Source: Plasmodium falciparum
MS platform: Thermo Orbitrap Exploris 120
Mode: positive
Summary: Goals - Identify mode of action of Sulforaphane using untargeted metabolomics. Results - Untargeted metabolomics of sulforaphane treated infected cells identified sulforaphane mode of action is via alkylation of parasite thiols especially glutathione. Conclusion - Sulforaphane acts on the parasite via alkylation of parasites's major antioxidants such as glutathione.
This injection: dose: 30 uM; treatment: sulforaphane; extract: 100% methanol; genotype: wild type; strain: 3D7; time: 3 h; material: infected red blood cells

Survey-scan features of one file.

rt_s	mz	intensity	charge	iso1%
508	241.113	9.7e5	-	-
508	624.236	6.5e5	-	-
508	684.281	4.4e5	2	108
508	739.282	4.1e5	-	-
508	538.119	3.5e5	-	-
508	354.079	2.7e5	-	-
508	1025.943	2.6e5	-	-
508	286.160	2.6e5	-	-
509	975.385	2.1e6	-	-
509	425.207	5.4e5	-	-
509	212.088	5.2e5	-	-
509	726.289	4.7e5	-	-
509	501.115	4.7e5	-	-
509	83.060	2.5e5	-	-
510	342.169	1.8e6	-	-
510	239.121	6.7e5	-	-
510	906.893	6.4e5	2	61
510	500.190	4.1e5	-	-
510	787.845	3.8e5	-	-
510	356.185	3.8e5	-	-
510	227.168	3.6e5	-	-
510	855.475	3.5e5	-	-
510	760.981	3.5e5	-	-
510	1026.943	2.8e5	-	-
510	698.545	2.5e5	-	-
510	905.680	2.5e5	-	-
510	511.761	7.3e5	2	58
510	522.782	4.9e5	2	76
510	276.728	4.5e5	2	57
510	701.318	3.7e5	-	-
510	182.190	2.9e5	-	-
511	230.248	1.2e6	-	-
511	137.046	5.4e5	-	-
511	855.350	4.8e5	-	-
511	760.868	2.9e5	-	-
512	622.287	2.0e6	1	30
512	162.076	7.5e5	-	-
512	760.758	6.7e5	-	-
512	948.374	5.1e5	-	-
512	455.217	4.4e5	-	-
512	723.218	3.4e5	-	-
512	227.169	3.2e5	-	-
512	227.182	3.0e5	-	-
512	546.190	2.4e5	-	-
512	507.187	2.3e5	-	-
513	710.275	8.1e5	-	-
513	556.265	7.9e5	-	-
513	327.206	7.3e5	-	-
513	536.250	4.7e5	-	-
513	855.601	3.0e5	-	-
513	113.071	2.8e5	-	-
513	465.212	2.4e5	-	-
514	277.062	7.8e5	-	-
514	118.089	4.5e5	-	-
514	371.265	4.1e5	-	-
514	269.088	4.0e5	-	-
514	331.254	3.0e5	-	-
514	424.187	2.8e5	-	-
514	376.209	2.6e5	-	-
515	463.219	5.4e5	-	-
515	118.083	5.3e5	-	-
515	499.135	2.3e5	-	-
516	213.095	6.3e5	-	-
516	788.671	3.4e5	-	-
516	119.083	2.3e5	-	-
517	86.060	1.5e6	-	-
517	644.362	1.4e6	1	37
517	684.382	6.0e5	-	-
517	472.176	5.7e5	-	-
517	810.603	5.5e5	1	53
517	679.550	5.3e5	-	-
517	132.105	3.8e5	-	-
517	215.094	3.4e5	-	-
517	607.343	2.9e5	-	-
517	809.589	2.8e5	-	-
517	389.812	2.7e5	-	-
517	756.554	2.4e5	-	-
517	187.126	2.3e5	-	-
518	298.151	1.4e6	1	15
518	790.560	4.4e5	1	71
518	817.707	3.3e5	-	-
518	406.170	3.0e5	-	-
519	683.264	3.1e5	-	-
519	504.328	2.8e5	-	-
520	194.085	7.8e5	-	-
520	790.623	6.1e5	-	-
520	595.276	6.1e5	-	-
520	309.130	6.0e5	-	-
520	343.190	5.8e5	-	-
520	300.278	5.4e5	-	-
520	627.433	5.2e5	-	-
520	763.605	5.1e5	-	-
520	786.165	4.4e5	-	-
520	747.573	4.3e5	1	56
520	514.313	4.3e5	-	-
520	529.254	4.3e5	-	-
520	84.510	4.3e5	-	-
520	775.605	4.0e5	-	-
520	428.276	3.9e5	-	-
520	280.139	3.9e5	-	-
520	161.092	3.8e5	-	-
520	190.107	3.8e5	-	-
520	497.337	3.6e5	-	-
520	783.573	3.2e5	-	-
520	139.050	3.1e5	-	-
520	736.576	2.6e5	-	-
521	318.166	1.8e6	1	16
521	747.272	9.9e5	1	45
521	784.585	7.3e5	-	-
521	704.578	3.5e5	-	-
521	98.060	2.9e5	-	-
522	212.104	4.9e5	-	-
522	719.542	3.6e5	-	-
522	398.204	3.3e5	-	-
522	132.098	2.9e5	-	-
522	80.037	2.4e5	-	-
522	212.088	7.9e5	-	-
522	348.257	3.3e5	-	-
522	276.101	2.9e5	-	-
522	229.182	2.9e5	-	-
522	557.785	2.5e5	2	65
523	263.608	9.5e5	2	30
523	245.186	8.0e5	-	-
523	370.110	6.5e5	-	-
523	684.682	5.7e5	-	-
523	793.205	2.6e5	-	-
523	650.270	2.4e5	-	-
523	566.261	2.3e5	-	-
524	423.183	1.8e6	-	-
524	166.089	1.3e6	-	-
524	355.172	8.6e5	1	23
524	212.102	7.6e5	-	-
524	212.090	6.5e5	-	-
524	260.106	5.8e5	-	-
524	340.272	5.6e5	-	-
524	223.093	4.5e5	-	-
524	227.183	3.8e5	-	-
524	526.373	3.0e5	2	82
524	855.727	2.7e5	-	-
524	231.170	2.5e5	-	-
524	526.208	2.4e5	-	-
524	99.055	2.4e5	-	-
525	684.482	7.0e5	-	-
525	212.101	6.5e5	-	-
525	445.165	4.8e5	-	-
525	225.131	4.4e5	-	-
525	257.153	3.1e5	-	-
525	412.183	2.9e5	-	-
525	679.463	2.5e5	-	-
526	234.077	2.2e6	-	-
526	341.764	1.1e6	-	-
526	684.582	8.0e5	-	-
526	250.051	7.6e5	-	-
526	214.099	6.5e5	-	-
526	247.129	6.0e5	-	-
526	439.183	5.4e5	-	-
526	340.249	4.3e5	-	-
526	123.055	3.8e5	-	-
526	315.159	3.3e5	-	-
526	453.317	3.2e5	-	-
526	70.065	3.1e5	-	-
526	733.557	3.0e5	-	-
526	229.182	2.9e5	-	-
526	277.199	2.7e5	-	-
526	475.872	2.5e5	2	81
527	227.677	1.0e6	-	-
527	184.064	7.7e5	-	-
527	340.246	6.1e5	-	-
527	212.105	3.2e5	-	-
527	493.738	3.2e5	-	-
527	343.296	3.1e5	-	-
527	202.144	3.1e5	-	-
527	277.230	2.9e5	-	-
527	307.212	2.8e5	-	-
528	622.179	3.1e5	-	-
528	257.150	2.5e5	-	-
529	227.168	4.0e5	-	-
529	453.370	4.0e5	-	-
529	187.101	3.2e5	-	-
529	399.199	3.0e5	-	-
529	340.277	2.8e5	-	-
529	235.092	2.5e5	-	-
530	234.097	3.3e5	-	-
530	578.274	2.2e5	-	-
531	174.112	1.8e6	1	11
531	418.291	9.4e5	1	25
531	340.274	5.0e5	-	-
531	207.124	3.4e5	-	-
531	179.035	3.3e5	-	-
531	274.158	3.1e5	-	-
532	162.112	1.8e6	-	-
532	731.357	2.6e5	-	-
533	398.196	1.5e6	-	-
533	515.225	5.3e5	-	-
533	447.714	3.4e5	-	-
533	227.168	3.1e5	-	-
533	484.386	2.7e5	-	-
533	765.228	2.4e5	-	-
533	536.211	2.3e5	-	-
533	284.135	2.3e5	-	-
